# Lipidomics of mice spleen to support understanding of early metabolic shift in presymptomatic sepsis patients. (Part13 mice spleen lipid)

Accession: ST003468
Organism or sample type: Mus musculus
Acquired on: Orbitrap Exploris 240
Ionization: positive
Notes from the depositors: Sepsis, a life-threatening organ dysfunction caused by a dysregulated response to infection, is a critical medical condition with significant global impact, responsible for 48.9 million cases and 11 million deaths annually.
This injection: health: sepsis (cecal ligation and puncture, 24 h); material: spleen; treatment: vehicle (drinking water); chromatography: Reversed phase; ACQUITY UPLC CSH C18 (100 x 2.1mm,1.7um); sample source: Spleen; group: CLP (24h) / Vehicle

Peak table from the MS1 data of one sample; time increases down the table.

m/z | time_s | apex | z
774.546 | 475 | 2.9e5 | -
846.456 | 476 | 2.7e5 | -
716.523 | 477 | 3.7e5 | 1
746.570 | 477 | 3.5e5 | -
760.201 | 478 | 1.2e6 | -
274.274 | 478 | 2.7e5 | -
670.241 | 478 | 2.9e5 | -
723.564 | 480 | 4.4e5 | -
860.615 | 480 | 9.6e5 | -
1166.135 | 480 | 7.3e5 | 1
223.064 | 481 | 1.1e6 | -
762.200 | 481 | 8.7e5 | -
1220.199 | 481 | 8.2e5 | 1
818.213 | 482 | 1.5e6 | -
792.553 | 482 | 1.1e6 | 1
231.571 | 482 | 1.0e6 | -
909.247 | 482 | 1.2e6 | 1
231.064 | 482 | 8.5e5 | -
268.978 | 483 | 2.9e6 | -
951.282 | 483 | 2.7e6 | -
949.195 | 483 | 2.4e6 | 1
285.010 | 483 | 2.2e6 | -
371.101 | 483 | 2.2e6 | 1
429.089 | 483 | 2.1e6 | 1
225.043 | 483 | 1.5e6 | -
761.202 | 483 | 9.9e5 | -
975.281 | 483 | 8.9e5 | -
231.314 | 483 | 8.4e5 | -
965.297 | 483 | 2.9e6 | -
926.110 | 483 | 2.0e6 | -
308.026 | 483 | 1.5e6 | -
231.321 | 483 | 1.3e6 | -
977.281 | 483 | 1.2e6 | -
938.286 | 484 | 2.8e6 | 1
231.071 | 484 | 1.5e6 | -
445.120 | 484 | 1.4e6 | -
880.280 | 484 | 1.4e6 | 1
655.123 | 484 | 1.3e6 | -
281.051 | 484 | 9.4e5 | -
415.037 | 484 | 9.0e5 | -
248.059 | 484 | 8.2e5 | -
892.295 | 484 | 7.9e5 | 1
231.820 | 484 | 7.4e5 | -
446.121 | 484 | 6.8e5 | -
231.814 | 484 | 5.7e5 | -
833.224 | 485 | 2.4e6 | -
971.313 | 485 | 1.4e6 | -
227.022 | 485 | 8.4e5 | -
231.563 | 485 | 7.4e5 | -
653.125 | 485 | 1.9e6 | -
654.125 | 485 | 1.4e6 | -
906.314 | 485 | 1.1e6 | -
907.315 | 485 | 1.1e6 | -
879.284 | 486 | 1.9e6 | -
878.282 | 486 | 1.8e6 | -
941.284 | 486 | 1.1e6 | -
959.297 | 486 | 8.9e5 | -
746.173 | 487 | 1.8e6 | 1
834.224 | 487 | 1.7e6 | 1
912.215 | 487 | 7.0e5 | -
796.584 | 487 | 1.6e6 | -
788.517 | 487 | 1.3e6 | 1
906.607 | 487 | 1.1e6 | 1
704.211 | 487 | 5.8e5 | -
629.196 | 487 | 5.5e5 | -
791.571 | 487 | 4.7e5 | -
912.292 | 488 | 3.1e6 | -
804.489 | 488 | 4.9e5 | -
839.626 | 488 | 4.7e5 | -
760.577 | 489 | 5.5e5 | -
914.290 | 489 | 4.8e5 | -
868.245 | 489 | 5.0e5 | -
797.588 | 490 | 8.1e5 | 1
858.227 | 490 | 6.7e5 | -
826.702 | 490 | 4.1e5 | -
866.246 | 491 | 7.6e5 | -
526.431 | 491 | 2.8e5 | -
692.559 | 491 | 1.8e6 | 1
913.292 | 491 | 1.4e6 | -
224.128 | 491 | 1.0e6 | -
879.241 | 491 | 6.9e5 | -
716.556 | 491 | 3.9e5 | -
837.564 | 491 | 3.9e5 | 1
368.425 | 491 | 2.7e5 | -
733.556 | 491 | 2.7e5 | -
869.245 | 491 | 2.7e5 | -
775.595 | 492 | 1.8e6 | 1
745.153 | 492 | 1.2e6 | 1
893.255 | 492 | 3.6e5 | -
438.379 | 492 | 2.9e5 | -
832.582 | 493 | 4.0e5 | -
840.588 | 493 | 3.7e5 | 1
878.242 | 493 | 6.6e5 | -
1194.167 | 493 | 3.8e5 | -
809.588 | 494 | 3.3e6 | -
1220.199 | 494 | 6.3e5 | -
738.506 | 494 | 5.1e5 | -
1192.166 | 494 | 3.3e5 | -
746.260 | 494 | 2.6e5 | -
792.553 | 495 | 1.4e6 | 1
1193.168 | 495 | 4.0e5 | -
1164.137 | 496 | 1.2e6 | 1
703.215 | 496 | 4.7e5 | -
806.567 | 496 | 1.3e6 | 1
1221.201 | 496 | 8.2e5 | 1
788.557 | 496 | 8.0e5 | 1
821.617 | 496 | 6.5e5 | -
988.216 | 496 | 3.4e5 | 1
986.220 | 497 | 4.3e5 | -
804.264 | 498 | 2.0e6 | 1
797.161 | 498 | 5.3e5 | 1
781.187 | 498 | 4.9e5 | 1
792.494 | 498 | 4.1e5 | -
741.195 | 498 | 2.5e6 | 1
818.278 | 498 | 1.2e6 | 1
1104.170 | 498 | 9.9e5 | 1
854.461 | 498 | 3.6e5 | 1
1160.233 | 498 | 3.4e5 | 1
770.510 | 499 | 1.7e6 | 1
786.476 | 499 | 5.6e5 | 1
371.240 | 499 | 4.2e5 | -
987.218 | 499 | 3.8e5 | -
832.295 | 500 | 4.5e5 | 1
808.262 | 500 | 3.0e5 | 1
910.219 | 500 | 1.8e6 | 1
700.235 | 502 | 3.4e6 | 1
914.204 | 502 | 5.3e5 | 1
524.504 | 502 | 3.0e5 | 1
969.259 | 502 | 6.1e5 | 1
968.259 | 502 | 5.5e5 | -
860.616 | 503 | 6.7e5 | 1
703.234 | 503 | 5.9e5 | 1
940.229 | 503 | 5.5e5 | 1
864.230 | 505 | 4.0e5 | 1
836.198 | 507 | 6.1e5 | 1
814.560 | 508 | 2.9e6 | 1
778.538 | 508 | 6.3e5 | 1
638.270 | 508 | 3.0e6 | 1
838.560 | 509 | 1.2e6 | 1
852.250 | 509 | 7.0e5 | -
836.543 | 509 | 2.7e5 | 1
792.553 | 510 | 8.2e5 | 1
967.313 | 510 | 3.1e5 | -
702.211 | 510 | 5.0e5 | 1
764.521 | 510 | 2.9e5 | 1
718.575 | 511 | 2.4e6 | 1
1044.204 | 512 | 3.1e5 | 1
796.528 | 514 | 3.4e5 | 1
844.622 | 514 | 3.0e5 | 1
596.169 | 515 | 3.1e6 | 1
779.615 | 518 | 3.6e5 | 1
822.600 | 519 | 5.7e5 | 1
724.528 | 519 | 4.5e5 | 1
791.576 | 519 | 3.9e5 | -
742.575 | 520 | 8.4e5 | 1
790.572 | 521 | 7.8e5 | -
975.083 | 521 | 4.0e5 | 1
996.201 | 522 | 9.4e5 | 1
982.185 | 522 | 2.1e6 | 1
1010.216 | 522 | 1.7e6 | 1
750.543 | 523 | 1.7e6 | 1
853.231 | 523 | 6.8e5 | 1
910.218 | 524 | 9.7e5 | -
911.219 | 524 | 9.4e5 | 1
875.182 | 524 | 6.5e5 | 1
1074.288 | 524 | 4.9e5 | 1
700.235 | 524 | 2.3e6 | 1
880.261 | 524 | 5.6e5 | 1
938.248 | 524 | 4.6e5 | 1
728.266 | 525 | 2.9e5 | 1
760.200 | 529 | 5.7e5 | 1
711.566 | 530 | 5.5e5 | 1
932.623 | 531 | 7.5e5 | 1
766.537 | 532 | 1.4e6 | 1
742.538 | 535 | 1.2e6 | 1
816.588 | 536 | 1.8e6 | 1
1132.201 | 536 | 1.3e6 | 1
800.559 | 536 | 6.4e5 | 1
1160.232 | 537 | 2.3e6 | 1
1110.170 | 537 | 5.3e5 | 1
1146.216 | 537 | 4.6e5 | 1
768.494 | 538 | 5.8e5 | 1
797.617 | 539 | 1.7e6 | -
1164.230 | 539 | 9.9e5 | 1
746.509 | 539 | 3.1e6 | 1
832.584 | 539 | 2.5e6 | 1
886.632 | 539 | 2.0e6 | 1
1448.048 | 539 | 1.2e6 | 1
762.476 | 539 | 9.6e5 | 1
848.557 | 539 | 5.9e5 | 1
830.462 | 539 | 5.6e5 | 1
808.480 | 540 | 4.1e5 | -
724.593 | 541 | 3.1e5 | -
1100.268 | 542 | 7.0e5 | 1
753.584 | 542 | 6.8e5 | 1
371.240 | 542 | 5.3e5 | 1
746.597 | 543 | 3.1e6 | 1
954.281 | 543 | 2.3e6 | 1
893.211 | 543 | 2.3e6 | 1
929.247 | 543 | 1.8e6 | -
982.312 | 543 | 1.5e6 | 1
766.573 | 543 | 1.4e6 | 1
857.585 | 543 | 1.4e6 | -
1073.234 | 543 | 6.0e5 | 1
1072.234 | 543 | 5.1e5 | -
717.248 | 543 | 4.4e5 | -
948.179 | 543 | 3.1e5 | -
536.201 | 543 | 2.8e5 | -
798.600 | 544 | 1.0e6 | 1
968.295 | 544 | 7.2e5 | 1
909.226 | 544 | 7.0e5 | -
1049.200 | 544 | 5.1e5 | -
933.202 | 545 | 2.7e5 | 1
928.249 | 545 | 3.3e6 | -
891.212 | 545 | 3.2e6 | -
856.583 | 545 | 2.8e6 | -
930.248 | 545 | 1.1e6 | 1
872.555 | 545 | 6.7e5 | 1
801.161 | 545 | 6.0e5 | 1
908.239 | 545 | 5.2e5 | -
806.567 | 545 | 3.5e5 | -
788.486 | 545 | 2.6e5 | -
1044.203 | 546 | 3.3e6 | 1
892.213 | 546 | 2.9e6 | -
714.250 | 546 | 2.0e6 | 1
910.220 | 546 | 1.1e6 | 1
858.590 | 546 | 6.7e5 | -
956.151 | 547 | 3.2e5 | -
1075.291 | 547 | 3.1e5 | -
1103.264 | 547 | 4.0e5 | -
792.553 | 548 | 1.7e6 | 1
1458.089 | 548 | 1.0e6 | 1
834.497 | 548 | 5.1e5 | -
824.543 | 549 | 1.0e6 | 1
814.512 | 549 | 3.7e5 | -
1478.145 | 549 | 3.1e5 | -
754.540 | 549 | 3.0e6 | 1
818.524 | 549 | 1.7e6 | 1
1048.203 | 549 | 1.1e6 | -
1112.338 | 549 | 8.4e5 | 2
386.762 | 549 | 7.3e5 | 2
1490.113 | 549 | 7.0e5 | -
1123.332 | 549 | 6.7e5 | 2
1121.832 | 549 | 5.3e5 | -
886.511 | 549 | 5.0e5 | 1
913.220 | 549 | 4.5e5 | -
1472.147 | 549 | 3.4e5 | -
808.495 | 549 | 2.9e5 | -
528.411 | 549 | 2.8e5 | -
596.223 | 549 | 2.8e5 | -
1484.103 | 550 | 1.5e6 | 1
735.683 | 550 | 7.1e5 | -
808.662 | 550 | 5.2e5 | -
803.551 | 550 | 5.1e5 | -
918.524 | 550 | 4.8e5 | -
854.516 | 550 | 4.1e5 | -
802.540 | 550 | 3.7e5 | -
1114.344 | 550 | 3.3e5 | -
1163.300 | 550 | 2.9e5 | -
860.616 | 550 | 2.8e6 | 1
745.558 | 550 | 1.5e6 | 2
757.052 | 550 | 1.4e6 | -
203.086 | 550 | 1.4e6 | -
768.552 | 550 | 1.2e6 | 1
1146.328 | 550 | 8.6e5 | 2
890.529 | 550 | 7.9e5 | 1
1120.321 | 550 | 7.5e5 | 2
893.541 | 550 | 7.3e5 | 1
1185.809 | 550 | 6.8e5 | -
961.529 | 550 | 5.9e5 | -
792.624 | 550 | 4.8e5 | -
1154.817 | 550 | 4.8e5 | 2
1487.607 | 550 | 3.5e5 | 2
1491.117 | 551 | 6.3e5 | -
841.527 | 551 | 5.8e5 | -
1479.621 | 551 | 4.9e5 | 2
761.535 | 551 | 4.3e5 | 2
793.626 | 551 | 4.1e5 | -
572.436 | 551 | 2.8e5 | -
820.621 | 552 | 3.5e6 | 1
1471.140 | 552 | 1.3e6 | -
807.661 | 552 | 8.6e5 | -
747.062 | 552 | 5.4e5 | -
787.539 | 552 | 5.2e5 | 2
1487.112 | 552 | 4.8e5 | -
734.705 | 553 | 8.4e5 | 1
491.429 | 553 | 5.2e5 | -
762.545 | 553 | 4.1e5 | -
1128.815 | 553 | 4.0e5 | -
862.554 | 553 | 4.0e5 | 1
283.175 | 553 | 3.0e5 | -
547.492 | 554 | 2.9e5 | -
594.243 | 554 | 1.6e6 | -
490.425 | 555 | 1.3e6 | -
792.589 | 555 | 1.1e6 | -
532.473 | 555 | 3.4e5 | -
814.511 | 555 | 2.9e5 | -
373.098 | 555 | 2.7e5 | -
546.488 | 556 | 7.4e5 | -
473.399 | 556 | 7.0e5 | -
894.184 | 556 | 1.0e6 | 1
595.245 | 556 | 9.6e5 | 1
518.457 | 556 | 6.0e5 | -
951.252 | 556 | 4.1e5 | 1
950.247 | 558 | 3.7e5 | -
770.062 | 558 | 3.2e5 | -
593.449 | 558 | 3.0e5 | 2
821.206 | 558 | 2.8e5 | -
1199.771 | 558 | 3.5e5 | 1
822.201 | 558 | 2.9e5 | -
1215.746 | 559 | 9.5e5 | 1
563.467 | 559 | 2.8e5 | -
1194.818 | 560 | 1.5e6 | 1
1222.849 | 560 | 4.7e5 | 1
820.205 | 560 | 3.7e5 | -
1236.859 | 560 | 2.9e5 | 1
760.239 | 563 | 1.6e6 | 1
862.633 | 563 | 1.0e6 | -
776.560 | 565 | 1.6e6 | 1
727.546 | 565 | 9.3e5 | 1
1133.203 | 565 | 6.1e5 | 1
763.235 | 565 | 4.6e5 | -
792.553 | 565 | 3.3e5 | -
880.533 | 565 | 3.0e5 | -
891.286 | 565 | 2.7e5 | -
700.528 | 566 | 3.1e6 | 1
819.636 | 566 | 4.8e5 | -
814.052 | 566 | 2.7e5 | -
706.574 | 566 | 1.3e6 | 1
783.067 | 566 | 7.2e5 | -
1161.234 | 566 | 6.3e5 | -
1159.349 | 566 | 3.6e5 | -
834.219 | 567 | 1.9e6 | 1
912.527 | 567 | 5.6e5 | -
1160.233 | 567 | 5.4e5 | -
758.624 | 567 | 4.9e5 | -
777.232 | 567 | 4.8e5 | -
1185.855 | 567 | 4.3e5 | 1
726.542 | 568 | 1.9e6 | -
844.536 | 568 | 1.3e6 | 1
399.770 | 568 | 7.3e5 | -
916.549 | 568 | 7.2e5 | -
813.550 | 568 | 5.4e5 | 1
944.540 | 568 | 5.4e5 | -
890.280 | 568 | 3.0e5 | -
239.149 | 568 | 2.8e5 | -
731.543 | 568 | 2.7e5 | -
896.498 | 568 | 2.7e5 | -
1162.234 | 568 | 5.4e5 | -
867.543 | 568 | 4.7e5 | -
919.557 | 568 | 4.4e5 | 1
1104.171 | 569 | 2.1e6 | 1
761.497 | 569 | 1.3e6 | -
850.556 | 569 | 9.5e5 | 1
818.640 | 569 | 5.2e5 | -
742.540 | 569 | 3.2e5 | -
388.254 | 569 | 3.0e5 | -
1107.169 | 570 | 1.6e6 | 1
757.621 | 570 | 8.9e5 | -
779.559 | 570 | 8.1e5 | 2
833.672 | 570 | 7.3e5 | 1
771.573 | 570 | 5.5e5 | 2
985.238 | 570 | 4.7e5 | 1
730.539 | 570 | 4.5e5 | -
400.272 | 570 | 4.5e5 | -
820.197 | 570 | 4.3e5 | -
945.544 | 570 | 4.3e5 | -
1159.849 | 570 | 4.2e5 | -
1074.287 | 570 | 3.0e5 | -
913.528 | 570 | 2.9e5 | -
878.339 | 570 | 2.9e5 | -
891.211 | 570 | 1.6e6 | -
862.329 | 570 | 9.3e5 | -
818.199 | 570 | 7.2e5 | -
1186.356 | 570 | 4.9e5 | -
984.238 | 570 | 4.4e5 | -
526.432 | 570 | 3.9e5 | -
1075.290 | 570 | 3.5e5 | 1
917.551 | 570 | 2.9e5 | -
893.213 | 571 | 1.4e6 | -
864.265 | 571 | 1.2e6 | 1
985.311 | 571 | 9.9e5 | -
798.599 | 571 | 5.8e5 | -
987.309 | 571 | 3.0e5 | -
741.194 | 572 | 1.4e6 | -
802.162 | 572 | 9.4e5 | -
839.211 | 572 | 5.6e5 | 1
933.202 | 572 | 4.5e5 | 1
948.178 | 572 | 4.4e5 | -
909.231 | 572 | 3.6e5 | -
908.242 | 572 | 3.6e5 | -
881.537 | 572 | 2.9e5 | -
954.282 | 572 | 2.7e6 | 1
874.343 | 572 | 1.8e6 | -
875.344 | 572 | 1.6e6 | 1
860.330 | 572 | 1.5e6 | 1
801.160 | 572 | 1.1e6 | -
819.177 | 572 | 9.3e5 | -
820.175 | 572 | 8.3e5 | 1
203.080 | 572 | 5.7e5 | -
